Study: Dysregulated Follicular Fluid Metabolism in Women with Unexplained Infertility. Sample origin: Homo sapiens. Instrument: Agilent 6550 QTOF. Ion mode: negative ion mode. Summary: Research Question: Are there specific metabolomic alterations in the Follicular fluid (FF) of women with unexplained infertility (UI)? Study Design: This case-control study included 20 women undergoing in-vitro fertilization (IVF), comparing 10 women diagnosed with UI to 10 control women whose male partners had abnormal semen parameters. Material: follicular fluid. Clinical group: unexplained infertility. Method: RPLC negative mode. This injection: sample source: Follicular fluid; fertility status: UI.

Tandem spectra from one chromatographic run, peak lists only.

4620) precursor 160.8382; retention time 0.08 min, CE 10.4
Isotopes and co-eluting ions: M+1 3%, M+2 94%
m/z (Th)	I(rel) %
100.924	8
116.910	13
160.839	100

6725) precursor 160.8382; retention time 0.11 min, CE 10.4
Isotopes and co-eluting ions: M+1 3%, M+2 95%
m/z (Th)	I(rel) %
108.020	23
116.922	22
118.016	35
120.935	16
142.920	20
160.836	100

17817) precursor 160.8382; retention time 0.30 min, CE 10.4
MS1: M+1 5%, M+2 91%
m/z (Th)	I(rel) %
118.015	12
118.899	3
160.839	100

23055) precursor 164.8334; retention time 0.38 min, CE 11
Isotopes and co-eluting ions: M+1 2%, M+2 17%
m/z (Th)	I(rel) %
118.876	16
120.891	33
120.929	19
123.081	21
164.832	100

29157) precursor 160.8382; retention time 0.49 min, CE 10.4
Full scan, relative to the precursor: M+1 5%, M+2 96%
m/z (Th)	I(rel) %
116.930	4
118.031	11
118.921	11
143.851	9
160.839	100

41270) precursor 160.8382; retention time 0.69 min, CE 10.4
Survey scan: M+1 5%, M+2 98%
m/z (Th)	I(rel) %
119.001	4
120.919	3
143.863	12
143.883	2
160.838	100

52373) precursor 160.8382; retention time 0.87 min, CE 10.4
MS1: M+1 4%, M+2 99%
m/z (Th)	I(rel) %
127.867	20
130.964	13
160.837	100

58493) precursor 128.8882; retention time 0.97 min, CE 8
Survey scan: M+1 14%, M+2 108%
m/z (Th)	I(rel) %
127.858	6
128.888	100
129.293	1

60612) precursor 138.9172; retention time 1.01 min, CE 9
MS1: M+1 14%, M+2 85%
m/z (Th)	I(rel) %
110.905	91
123.897	100
138.915	51

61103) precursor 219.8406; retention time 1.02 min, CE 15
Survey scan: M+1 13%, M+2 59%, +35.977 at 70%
m/z (Th)	I(rel) %
104.990	6
110.897	25
110.905	47
114.979	7
123.928	7
128.884	35
132.867	3
132.881	5
133.881	6
140.900	12
141.857	5
148.841	5
154.885	9
154.909	9
158.908	11
162.834	8
162.955	17
165.865	7
166.826	15
166.860	100
168.858	12
169.849	8
177.841	8
178.897	19
183.858	11
184.837	13
184.873	36
184.943	12
185.871	11
186.851	12
199.887	17
201.816	20
201.831	40
202.828	9
203.829	44
219.841	31

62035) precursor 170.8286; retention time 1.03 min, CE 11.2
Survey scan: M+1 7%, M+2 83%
m/z (Th)	I(rel) %
111.895	23
112.984	46
113.921	4
126.951	8
128.872	22
128.908	17
135.918	13
136.832	19
136.856	18
136.899	27
138.102	5
152.923	30
155.074	10
170.831	100

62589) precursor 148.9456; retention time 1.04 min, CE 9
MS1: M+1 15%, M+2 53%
m/z (Th)	I(rel) %
104.958	10
115.908	43
118.872	33
118.891	65
134.894	26
134.916	100

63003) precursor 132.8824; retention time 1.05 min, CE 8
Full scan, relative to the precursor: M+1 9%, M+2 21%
m/z (Th)	I(rel) %
132.880	100
133.012	6

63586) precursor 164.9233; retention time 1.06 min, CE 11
m/z (Th)	I(rel) %
124.013	100
146.751	10

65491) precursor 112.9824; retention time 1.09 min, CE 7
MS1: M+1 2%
m/z (Th)	I(rel) %
112.702	7
112.984	100

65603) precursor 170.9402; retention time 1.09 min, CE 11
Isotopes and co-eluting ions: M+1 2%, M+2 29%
m/z (Th)	I(rel) %
112.983	100
126.949	14
128.951	4

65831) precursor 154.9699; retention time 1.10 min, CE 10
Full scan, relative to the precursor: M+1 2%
m/z (Th)	I(rel) %
111.986	27
112.898	51
112.983	100
113.973	26

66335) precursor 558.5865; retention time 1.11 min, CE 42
m/z (Th)	I(rel) %
110.983	11
112.980	64
126.952	40
128.946	18
136.918	4
150.884	69
152.878	39
154.878	3
154.970	100
158.041	7
170.938	57
172.934	18
192.929	6
204.862	7
204.930	4
204.959	6
208.801	9
208.838	23
210.799	7
210.838	30
212.800	4
212.836	4
248.933	10
248.955	18
252.839	4
266.798	25
268.743	15
268.796	26
270.794	7
270.909	4
272.790	5
325.080	5
328.752	9

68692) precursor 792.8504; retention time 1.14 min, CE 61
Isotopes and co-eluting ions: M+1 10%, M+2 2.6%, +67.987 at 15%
m/z (Th)	I(rel) %
110.978	6
112.982	43
154.970	100
155.973	3
204.966	22
248.954	12

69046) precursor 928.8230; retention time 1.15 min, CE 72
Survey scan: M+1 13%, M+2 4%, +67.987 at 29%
m/z (Th)	I(rel) %
110.981	5
112.981	43
154.970	100
172.922	3
204.966	21
248.956	25

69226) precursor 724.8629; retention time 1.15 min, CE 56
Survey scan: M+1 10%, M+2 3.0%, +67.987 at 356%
m/z (Th)	I(rel) %
110.982	5
112.983	65
113.984	4
126.953	8
130.992	5
140.867	9
146.966	7
147.089	12
152.858	9
152.879	5
154.874	4
154.970	100
169.019	4
170.918	5
170.940	33
172.915	9
172.939	9
204.964	4
208.837	8
210.839	4
234.844	5
237.061	3
238.084	5
246.954	4
248.910	4
248.940	5
248.957	10
266.797	13
270.739	7
270.796	7
273.866	3
296.045	4
324.729	4
384.011	6
490.508	4
670.225	11

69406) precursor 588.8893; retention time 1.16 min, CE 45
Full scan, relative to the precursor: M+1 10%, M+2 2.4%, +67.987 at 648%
m/z (Th)	I(rel) %
112.961	8
112.982	100
126.951	7
146.043	10
150.866	6
150.883	4
152.857	6
152.879	35
154.874	20
154.969	95
155.973	11
156.874	6
156.974	6
160.952	6
167.002	6
170.927	16
172.917	10
172.936	5
196.952	9
204.950	5
204.967	22
212.830	12
222.985	11
226.809	5
237.085	32
246.939	8
248.940	16
259.975	13
264.849	8
266.802	5
268.796	11
270.769	6
296.016	6
296.045	5
297.262	5
348.046	5

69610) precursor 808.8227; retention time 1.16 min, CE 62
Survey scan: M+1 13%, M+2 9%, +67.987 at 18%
m/z (Th)	I(rel) %
110.980	8
112.983	52
152.880	3
154.969	100
155.969	4
170.939	6
196.960	3
204.964	21
248.932	5
248.955	13

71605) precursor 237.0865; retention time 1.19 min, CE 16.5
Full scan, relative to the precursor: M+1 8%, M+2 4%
m/z (Th)	I(rel) %
106.978	4
113.068	1
122.996	1
123.075	1
149.190	1
151.028	1
193.045	1
193.064	1
194.063	1
207.074	5
208.067	1
237.086	100

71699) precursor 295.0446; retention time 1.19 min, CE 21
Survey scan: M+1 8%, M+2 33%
m/z (Th)	I(rel) %
237.087	100
238.090	11
239.085	3

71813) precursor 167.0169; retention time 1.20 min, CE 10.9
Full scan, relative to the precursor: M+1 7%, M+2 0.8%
m/z (Th)	I(rel) %
110.978	5
112.979	5
124.011	100
124.985	7
125.017	10
125.944	3
128.967	3
146.949	3
167.017	41

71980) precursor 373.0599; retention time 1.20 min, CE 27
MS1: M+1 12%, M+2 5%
m/z (Th)	I(rel) %
102.945	5
112.982	33
136.005	5
150.016	4
172.001	4
172.999	4
186.018	3
193.036	3
201.017	4
203.016	3
235.072	4
237.085	100
238.091	15
239.082	6
257.052	32
258.054	5
259.067	88
260.069	13
261.060	8

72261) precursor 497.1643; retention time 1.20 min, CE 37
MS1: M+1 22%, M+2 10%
m/z (Th)	I(rel) %
237.086	100
238.089	10

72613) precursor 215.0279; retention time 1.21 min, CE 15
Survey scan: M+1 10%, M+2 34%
m/z (Th)	I(rel) %
101.022	39
112.975	36
116.072	22
127.034	11
127.049	37
127.866	23
129.011	31
131.043	29
145.060	36
146.080	12
146.999	100
153.060	25
153.089	8
154.082	42
154.096	92
154.126	6
172.073	18
172.103	17
180.073	60
196.998	16
198.085	45
198.119	4

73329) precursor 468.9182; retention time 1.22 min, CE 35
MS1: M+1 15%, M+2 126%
m/z (Th)	I(rel) %
237.086	100
238.090	9
295.044	15

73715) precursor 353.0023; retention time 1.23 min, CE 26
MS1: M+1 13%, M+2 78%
m/z (Th)	I(rel) %
237.086	100
238.087	10
239.083	7
295.044	3

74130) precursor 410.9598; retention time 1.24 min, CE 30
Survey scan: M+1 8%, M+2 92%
m/z (Th)	I(rel) %
237.086	100
238.088	13
239.080	4

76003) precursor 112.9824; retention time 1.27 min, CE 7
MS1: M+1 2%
m/z (Th)	I(rel) %
112.975	100

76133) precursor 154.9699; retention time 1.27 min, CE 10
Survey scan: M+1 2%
m/z (Th)	I(rel) %
110.979	50
112.986	78
113.058	100
138.938	33

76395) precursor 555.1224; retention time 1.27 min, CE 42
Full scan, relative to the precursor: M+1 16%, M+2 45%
m/z (Th)	I(rel) %
112.982	3
237.086	100
238.090	8

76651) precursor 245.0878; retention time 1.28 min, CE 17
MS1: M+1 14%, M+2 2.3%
m/z (Th)	I(rel) %
110.980	13
112.982	100
154.970	56

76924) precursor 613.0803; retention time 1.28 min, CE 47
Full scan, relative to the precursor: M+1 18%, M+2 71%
m/z (Th)	I(rel) %
237.086	100
238.084	8
239.081	3
295.043	7

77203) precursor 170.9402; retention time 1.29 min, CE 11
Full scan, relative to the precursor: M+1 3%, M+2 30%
m/z (Th)	I(rel) %
111.081	13
112.983	74
113.005	7
126.929	27
126.970	20
128.864	9
128.947	14
129.046	46
130.085	43
131.072	100
154.945	10

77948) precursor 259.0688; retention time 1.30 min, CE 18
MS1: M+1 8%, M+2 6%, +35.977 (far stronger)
m/z (Th)	I(rel) %
114.021	18
115.020	51
116.039	22
116.956	27
129.042	16
129.869	11
136.004	67
143.959	24
145.057	24
150.021	12
152.036	35
160.978	17
161.012	34
161.978	15
162.018	100
163.026	12
164.998	11
166.971	36
172.000	26
178.008	14
179.045	15
179.065	19
182.026	56
183.028	11
192.984	81
200.035	14
201.041	15
204.081	28
204.975	24
213.009	16
222.992	15
224.964	14
235.073	41
241.946	16
257.051	47
259.068	87

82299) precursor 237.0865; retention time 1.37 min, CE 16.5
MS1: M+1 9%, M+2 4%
m/z (Th)	I(rel) %
106.977	6
108.974	1
135.980	2
207.075	2
219.057	1
237.086	100
